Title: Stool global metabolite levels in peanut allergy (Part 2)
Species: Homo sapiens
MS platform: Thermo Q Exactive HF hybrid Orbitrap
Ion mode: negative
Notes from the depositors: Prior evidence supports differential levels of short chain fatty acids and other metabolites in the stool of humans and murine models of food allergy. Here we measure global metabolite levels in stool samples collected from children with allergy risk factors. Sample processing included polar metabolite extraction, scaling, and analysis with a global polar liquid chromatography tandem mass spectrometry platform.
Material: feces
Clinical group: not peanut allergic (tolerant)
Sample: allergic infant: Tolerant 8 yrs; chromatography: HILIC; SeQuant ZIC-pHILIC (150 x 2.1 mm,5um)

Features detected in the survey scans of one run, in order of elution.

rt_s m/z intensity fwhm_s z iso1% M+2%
213 112.9845 3.8e8 13 1 2 -
213 149.0599 8.7e7 8 1 6 -
213 174.9854 9.0e6 11 - - -
213 227.1285 5.2e6 11 1 8 -
213 255.1600 4.6e6 12 2 29 -
213 226.9781 3.8e6 8 - - -
213 407.2801 2.3e6 8 1 24 -
213 115.0754 2.0e6 10 - - -
213 254.1521 1.9e6 13 2 27 -
213 268.1681 1.6e6 30 2 31 -
213 129.0548 1.6e6 10 - - -
213 305.1686 1.5e6 8 2 32 -
213 185.1179 1.4e6 8 - - -
213 164.1123 1.3e6 8 - - -
213 241.1440 1.3e6 12 2 31 -
213 225.1130 1.3e6 10 - - -
213 245.1470 1.2e6 30 2 32 -
213 178.4423 1.2e6 8 - - -
213 196.0936 1.2e6 10 2 20 -
213 303.1527 1.1e6 10 - - -
213 511.3269 1.0e6 12 1 36 -
213 163.0949 9.9e5 10 - - -
213 321.1815 8.9e5 8 - - -
213 273.1707 8.7e5 10 - - -
213 302.1452 8.6e5 14 2 33 -
213 317.1504 8.4e5 8 - - -
213 229.1551 7.7e5 8 - - -
213 179.1142 7.5e5 10 - - -
213 439.2701 7.4e5 12 1 30 -
213 465.2853 6.6e5 14 1 39 -
213 207.1310 6.5e5 8 - - -
213 228.1363 6.5e5 10 2 32 -
213 371.2435 6.1e5 10 - - -
213 202.1283 6.1e5 10 2 26 -
213 267.1600 5.8e5 18 - - -
213 283.1546 5.7e5 10 - - -
213 171.1020 5.7e5 10 - - -
213 231.1310 5.6e5 18 2 45 -
213 347.2435 5.6e5 12 - - -
213 163.4295 5.5e5 6 - - -
